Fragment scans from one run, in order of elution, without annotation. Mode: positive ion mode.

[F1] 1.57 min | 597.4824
59.0624 [26]
104.1068 [7]
125.0019 [2]
162.9481 [2]
195.0341 [4]
403.2356 [8]
479.2667 [2]
495.3704 [2]
496.3588 [11]
497.3441 [10]
497.3749 [1]
498.3365 [15]
498.3550 [3]
498.3795 [1]
517.3522 [4]
535.2751 [7]
535.2938 [12]
535.3146 [4]
535.3380 [2]
535.3560 [5]
537.3492 [5]
562.4203 [2]
580.1674 [7]
597.4818 [100]

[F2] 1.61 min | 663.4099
104.1090 [5]
116.9685 [6]
184.0743 [15]
195.0350 [100]
217.0167 [14]
217.0246 [7]
262.0817 [5]
383.1373 [8]
439.2013 [7]
469.3065 [16]
469.3274 [68]
495.2572 [54]
496.3399 [35]
497.3610 [6]
518.3002 [20]
518.3223 [11]
519.3088 [13]
519.3442 [9]
543.2648 [8]
546.3600 [14]
551.3268 [7]
551.3378 [33]
559.3845 [6]
579.8127 [14]
601.2744 [6]
603.2679 [12]
603.3197 [17]
607.3915 [42]

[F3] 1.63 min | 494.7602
59.0650 [9]
183.0386 [5]
183.0500 [5]
184.0673 [36]
184.0811 [21]
195.0338 [11]
217.0145 [17]
217.0384 [11]
228.9982 [39]
229.0110 [23]
232.9781 [17]
259.0580 [25]
300.2889 [13]
301.0806 [20]
306.2415 [13]
374.9444 [30]
374.9785 [7]
441.3816 [56]
458.3535 [16]
458.3906 [82]
459.3482 [41]
476.3878 [100]
477.2021 [67]
477.3833 [17]
478.3675 [17]

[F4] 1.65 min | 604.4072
184.0732 [11]
528.3439 [6]
546.3544 [100]

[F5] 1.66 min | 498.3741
86.0978 [5]
104.1089 [28]
105.1113 [11]
125.0006 [8]
184.0738 [100]
185.0775 [49]
186.0789 [38]
315.2769 [5]
480.3329 [67]

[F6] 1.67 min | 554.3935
104.1086 [4]
184.0744 [17]
478.3281 [9]
496.3391 [100]
554.3917 [10]

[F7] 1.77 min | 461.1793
147.1223 [6]
195.0358 [9]
215.1430 [5]
223.0509 [8]
244.9948 [5]
271.2000 [8]
279.1145 [8]
281.1783 [89]
299.1891 [12]
321.0312 [14]
341.1328 [11]
341.1954 [44]
341.2323 [11]
343.2032 [8]
349.0444 [6]
377.1046 [5]
400.9500 [4]
400.9968 [4]
401.1572 [15]
401.2233 [5]
401.2495 [7]
405.1171 [8]
405.1362 [5]
425.3494 [4]
433.1567 [66]
444.2711 [5]
461.1856 [100]

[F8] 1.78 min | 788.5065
104.1075 [3]
184.0716 [3]
195.0385 [5]
419.1864 [2]
475.2375 [3]
478.2533 [2]
518.3315 [4]
528.3280 [2]
534.2977 [4]
544.3218 [4]
579.1822 [2]
594.3325 [2]
594.3511 [3]
594.3801 [9]
603.5511 [2]
625.1978 [3]
639.2402 [2]
669.2287 [2]
684.2992 [2]
691.4888 [3]
726.2943 [3]
728.2365 [3]
728.3111 [29]
728.3602 [3]
730.4445 [3]
730.4827 [2]
771.5515 [3]
788.5094 [100]

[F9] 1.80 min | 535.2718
59.0635 [13]
100.1107 [1]
104.1075 [1]
105.1120 [1]
162.1365 [1]
195.0366 [3]
221.1539 [1]
222.1570 [1]
255.1584 [3]
256.9646 [2]
339.2422 [1]
414.9483 [4]
418.3690 [1]
435.1689 [1]
464.3660 [1]
475.2151 [2]
475.2995 [2]
476.2146 [4]
476.2368 [2]
482.3743 [1]
499.3868 [2]
500.3748 [3]
517.3737 [1]
517.3992 [1]
518.3716 [1]
518.3936 [2]
533.5842 [1]
535.2784 [100]

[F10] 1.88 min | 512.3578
86.0954 [3]
124.9968 [2]
133.0853 [2]
184.0731 [34]
185.0761 [16]
186.0773 [9]
317.2486 [3]
327.1981 [7]
393.3712 [3]
417.3606 [5]
431.3694 [3]
435.3975 [3]
441.3657 [9]
459.3733 [7]
459.3952 [4]
459.4124 [4]
477.3952 [26]
494.3446 [9]
495.3988 [49]
512.3600 [100]

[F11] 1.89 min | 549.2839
59.0633 [11]
86.0955 [1]
104.1044 [1]
162.9569 [1]
184.0736 [10]
185.0808 [3]
195.0382 [5]
229.0068 [1]
355.2878 [1]
401.1701 [1]
401.1800 [1]
429.0290 [2]
435.1593 [2]
485.2536 [1]
489.3396 [1]
490.2230 [1]
490.2404 [4]
531.3539 [2]
531.4344 [2]
532.3841 [1]
540.8945 [3]
547.5763 [1]
549.2892 [100]

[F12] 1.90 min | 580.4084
184.0733 [13]
504.3461 [6]
522.3536 [100]
580.4039 [14]

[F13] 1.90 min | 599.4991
59.0630 [18]
319.1945 [85]
337.2074 [7]
599.4954 [100]

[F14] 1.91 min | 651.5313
59.0629 [11]
184.0726 [2]
195.0311 [1]
319.1836 [1]
325.2118 [1]
346.0245 [1]
349.2015 [2]
349.2127 [4]
353.2359 [1]
415.2113 [1]
457.2737 [1]
457.3119 [1]
457.3257 [2]
457.3545 [3]
485.2621 [1]
547.2857 [1]
591.2814 [2]
593.4600 [1]
649.4362 [1]
651.5272 [100]

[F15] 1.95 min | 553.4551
59.0630 [28]
195.0403 [4]
217.0209 [1]
305.1949 [1]
319.2014 [2]
325.2303 [2]
359.2325 [2]
491.1736 [2]
493.1485 [1]
493.1756 [5]
493.3178 [9]
493.3556 [2]
494.2734 [2]
499.4453 [3]
500.3800 [2]
510.2597 [5]
518.4139 [2]
535.3725 [2]
535.4384 [2]
536.3981 [7]
536.4236 [5]
553.4523 [100]

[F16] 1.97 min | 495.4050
59.0638 [7]
135.0807 [3]
135.1229 [9]
147.1197 [7]
159.1178 [6]
175.1502 [4]
195.0357 [28]
197.1457 [4]
203.1807 [5]
217.0156 [18]
275.2440 [5]
301.0735 [14]
301.1529 [7]
301.2582 [7]
311.2682 [3]
319.1957 [27]
374.9210 [6]
375.3523 [7]
431.4031 [6]
436.3020 [4]
441.3647 [39]
441.3916 [21]
442.3380 [13]
459.3745 [24]
459.3949 [34]
477.3884 [65]
477.4121 [16]
495.4004 [100]

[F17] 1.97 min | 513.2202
184.0754 [5]
232.9852 [16]
319.1983 [11]
457.1501 [97]
460.3900 [5]
478.3929 [9]
496.4083 [8]
513.2196 [100]

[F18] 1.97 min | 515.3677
86.0952 [1]
116.9670 [4]
195.0262 [2]
195.0390 [13]
217.0161 [6]
232.9874 [4]
235.0822 [10]
235.1348 [4]
237.0849 [3]
247.1809 [7]
265.1804 [6]
273.1868 [10]
321.1914 [2]
321.2628 [13]
411.1205 [9]
411.1426 [2]
456.2858 [2]
457.2676 [4]
458.1548 [2]
459.1612 [23]
459.2087 [2]
462.4110 [2]
513.6981 [5]
515.3666 [100]

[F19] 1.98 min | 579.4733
59.0631 [27]
195.0367 [7]
217.0173 [7]
218.1003 [4]
228.9984 [8]
239.0015 [18]
298.2666 [5]
325.2104 [21]
355.2185 [44]
385.1958 [6]
385.2291 [5]
385.2915 [26]
401.1998 [7]
435.1688 [6]
436.1797 [21]
450.1371 [4]
458.2143 [7]
459.2650 [13]
465.1797 [18]
480.3180 [15]
480.3559 [11]
519.2418 [33]
519.2594 [11]
521.4279 [4]
561.5049 [12]
562.4833 [5]
577.6024 [5]
579.4778 [100]

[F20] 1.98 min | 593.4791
151.1207 [6]
195.0360 [28]
277.2174 [32]
279.2350 [31]
280.2283 [8]
325.2066 [6]
399.2333 [23]
399.3165 [20]
417.3364 [9]
463.3796 [5]
473.2445 [5]
474.2616 [7]
474.2797 [5]
503.4371 [10]
521.4086 [8]
533.3414 [64]
533.3696 [5]
534.1750 [5]
535.3466 [5]
535.3744 [16]
539.4381 [16]
557.4473 [38]
558.4598 [46]
558.4788 [13]
575.4520 [49]
575.4773 [36]
576.4597 [23]
593.4720 [100]

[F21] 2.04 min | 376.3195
83.0887 [2]
95.0837 [3]
98.9787 [5]
182.1880 [2]
209.1297 [2]
256.9656 [32]
267.2707 [2]
316.0052 [1]
341.2694 [14]
341.3125 [27]
359.3167 [20]
376.3208 [100]

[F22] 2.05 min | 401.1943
59.0628 [3]
149.0241 [1]
159.1211 [2]
240.2279 [7]
261.1816 [1]
281.1819 [2]
289.0717 [11]
296.9683 [1]
341.0837 [3]
341.1046 [1]
341.1768 [2]
341.1932 [2]
343.2937 [2]
371.6979 [1]
401.1920 [100]

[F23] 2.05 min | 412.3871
59.0629 [69]
100.1117 [26]
100.1195 [7]
148.8983 [9]
149.0234 [10]
151.0250 [10]
217.0190 [53]
218.0215 [74]
232.9802 [36]
250.9874 [3]
292.0155 [5]
293.0043 [40]
311.0042 [13]
352.0424 [24]
395.2180 [15]
412.3875 [100]

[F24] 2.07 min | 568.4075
184.0730 [13]
492.3434 [7]
510.3537 [100]
568.4057 [11]

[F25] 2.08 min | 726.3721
473.2641 [28]
532.3367 [100]
726.3627 [12]

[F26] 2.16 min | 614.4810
89.0624 [2]
125.1128 [1]
133.0835 [3]
281.2344 [2]
327.2050 [1]
371.2308 [2]
376.3666 [2]
406.3756 [2]
407.3810 [2]
415.2498 [15]
419.3629 [2]
423.3732 [1]
436.3545 [2]
437.3620 [2]
451.2229 [3]
473.2639 [4]
473.2892 [2]
532.3338 [6]
543.4702 [2]
554.3373 [2]
555.1739 [2]
559.4736 [2]
561.4829 [15]
579.4861 [28]
597.4816 [16]
597.5060 [7]
597.5480 [2]
614.4788 [100]

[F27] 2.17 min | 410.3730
59.0633 [55]
113.1355 [3]
115.0771 [5]
149.0238 [43]
167.0320 [5]
261.1573 [6]
375.2560 [6]
393.2170 [3]
393.2359 [5]
393.3419 [3]
410.3762 [100]

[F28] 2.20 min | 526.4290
89.0605 [7]
133.0863 [11]
177.1128 [5]
184.0730 [44]
185.0768 [21]
186.0787 [13]
186.0893 [2]
221.1436 [3]
239.1433 [4]
327.2025 [33]
341.3108 [2]
453.1260 [2]
491.3507 [3]
508.3665 [7]
509.1855 [13]
509.3743 [3]
509.3959 [11]
509.4179 [14]
526.4312 [100]

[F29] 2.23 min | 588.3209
100.1130 [17]
377.0906 [5]
433.1522 [40]
588.3188 [100]

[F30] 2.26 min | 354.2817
100.1112 [5]
103.0784 [24]
133.1052 [4]
175.1342 [13]
232.9804 [6]
233.9818 [6]
251.0074 [7]
294.0096 [11]
294.1960 [6]
295.1960 [100]
296.1961 [14]
313.2076 [10]
319.2176 [10]
354.2819 [61]

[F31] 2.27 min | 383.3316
59.0623 [1]
81.0725 [2]
123.1122 [1]
135.1188 [1]
137.1359 [1]
149.1265 [1]
157.1038 [2]
171.1136 [1]
179.0875 [1]
211.1438 [1]
217.0268 [1]
301.2109 [20]
346.9445 [1]
383.3301 [100]

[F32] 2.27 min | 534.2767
100.1133 [6]
244.9844 [8]
245.0050 [9]
321.0286 [8]
377.0900 [22]
433.1504 [100]
475.2780 [14]
489.2163 [7]
534.2803 [79]

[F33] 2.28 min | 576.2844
88.0765 [22]
88.0890 [3]
277.2176 [4]
319.1810 [2]
377.0922 [18]
412.1779 [7]
433.1527 [43]
433.1846 [3]
453.1783 [7]
456.1666 [3]
456.1819 [3]
489.2084 [4]
516.1915 [4]
516.3309 [6]
540.3661 [4]
544.3942 [6]
558.2833 [2]
576.2889 [100]

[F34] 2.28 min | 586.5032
97.0792 [11]
97.1065 [8]
195.0341 [13]
217.1925 [12]
235.2075 [17]
245.2208 [12]
253.2192 [18]
263.2353 [19]
271.2219 [11]
279.2250 [18]
279.2420 [19]
281.2477 [100]
281.2769 [9]
297.2482 [30]
299.2599 [43]
315.2417 [9]
317.2675 [53]
317.2927 [12]
487.4461 [20]
497.4350 [23]
515.4422 [33]
526.1471 [13]
526.1768 [12]
533.4498 [43]
551.4633 [100]
551.4896 [15]
569.4721 [95]
586.5104 [23]

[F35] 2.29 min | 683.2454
116.9680 [5]
195.0363 [62]
232.9832 [3]
324.9083 [8]
427.0113 [60]
445.0266 [7]
489.3549 [3]
623.3536 [3]
683.2452 [100]

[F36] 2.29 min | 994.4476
377.0945 [12]
433.1506 [32]
433.1960 [5]
487.2891 [6]
489.2124 [100]
506.2485 [28]
546.3553 [45]
737.2331 [6]
934.4050 [9]
934.4653 [9]
977.4485 [9]
994.4592 [46]

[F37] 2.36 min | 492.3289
100.1143 [5]
251.0492 [13]
251.2007 [15]
295.1918 [7]
307.1138 [27]
363.1690 [61]
419.2299 [31]
419.2544 [10]
429.3815 [5]
432.1789 [6]
433.2766 [4]
439.3532 [10]
457.3799 [9]
475.2975 [100]
475.3806 [22]

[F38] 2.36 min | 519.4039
239.1623 [8]
295.1917 [3]
301.2100 [3]
301.2218 [4]
303.2307 [2]
314.2782 [3]
415.1812 [2]
434.1593 [4]
459.2022 [30]
460.2529 [5]
460.2771 [3]
483.3856 [5]
484.3868 [3]
501.3743 [4]
501.4143 [2]
502.1963 [2]
502.2141 [2]
519.4023 [100]

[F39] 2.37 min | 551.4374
59.0627 [15]
184.0730 [23]
185.0761 [4]
195.0317 [5]
232.9866 [4]
295.1935 [89]
313.2094 [15]
478.1821 [4]
491.2185 [24]
491.3175 [4]
510.2112 [7]
516.4227 [6]
551.4297 [100]

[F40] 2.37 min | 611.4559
184.0746 [15]
232.9769 [5]
277.2068 [6]
278.2164 [8]
279.2305 [16]
280.2385 [8]
295.1921 [97]
296.2327 [5]
313.2032 [17]
313.2319 [11]
317.2048 [6]
355.2241 [14]
356.0765 [5]
402.3406 [4]
403.3636 [5]
404.3601 [10]
417.1591 [7]
489.2263 [7]
490.2190 [5]
491.2170 [14]
509.2655 [4]
524.3673 [63]
540.4537 [10]
551.4341 [100]
558.4589 [35]
576.4708 [71]
594.4764 [46]
594.5236 [5]

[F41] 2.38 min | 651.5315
59.0621 [13]
184.0750 [59]
185.0760 [12]
195.0337 [3]
395.0753 [7]
395.0869 [4]
457.2090 [3]
457.3230 [8]
489.2349 [8]
531.2650 [5]
547.2610 [5]
593.4720 [11]
607.3987 [3]
649.4485 [3]
651.5280 [100]

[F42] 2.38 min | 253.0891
59.0631 [37]
116.9683 [74]
134.9784 [6]
195.0368 [100]
253.0916 [9]

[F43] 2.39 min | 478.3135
59.0627 [10]
59.0703 [10]
83.0889 [6]
100.1139 [100]
195.0288 [17]
296.1882 [21]
298.1870 [14]
317.1007 [22]
371.1012 [16]
377.1957 [24]
443.3722 [26]

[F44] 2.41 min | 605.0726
217.0182 [100]
411.0473 [92]
547.3605 [8]
605.0803 [12]

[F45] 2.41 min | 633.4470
59.0634 [7]
253.0913 [3]
282.2586 [2]
299.1125 [1]
377.2464 [3]
453.1707 [1]
498.1541 [2]
513.2192 [4]
534.3587 [2]
536.3474 [2]
541.2186 [2]
546.3527 [4]
571.1689 [7]
573.2363 [3]
573.3934 [2]
597.4803 [2]
603.3281 [2]
615.1636 [7]
616.1761 [12]
617.4653 [1]
633.4404 [100]

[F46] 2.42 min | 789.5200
116.9699 [13]
195.0367 [100]
253.0873 [5]
401.1788 [13]
401.2031 [11]
401.2214 [7]
506.3634 [8]
524.3518 [8]
525.3632 [13]
543.3318 [5]
546.3497 [34]
547.3594 [21]
580.2863 [8]
595.2366 [11]
595.4286 [38]
595.4853 [22]
669.2010 [6]
729.2891 [18]

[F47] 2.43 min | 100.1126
53.0420 [6]
55.0575 [100]
83.0879 [78]
100.1143 [57]

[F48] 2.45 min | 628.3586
104.1081 [4]
415.2512 [6]
465.2346 [25]
487.2774 [46]
546.3514 [100]
568.3315 [12]
611.4759 [9]
628.3513 [72]

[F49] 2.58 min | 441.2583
321.2106 [100]
339.2214 [11]
381.2318 [22]

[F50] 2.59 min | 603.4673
321.2091 [100]
339.2208 [10]
603.4661 [72]

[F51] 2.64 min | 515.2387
148.8865 [15]
195.0437 [28]
225.0981 [12]
232.9830 [56]
250.9897 [6]
321.2053 [4]
321.2369 [7]
515.2432 [100]

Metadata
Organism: Homo sapiens
Sample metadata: material: fasted plasma; method: positive mode QTOF; clinical group: healthy control
Study: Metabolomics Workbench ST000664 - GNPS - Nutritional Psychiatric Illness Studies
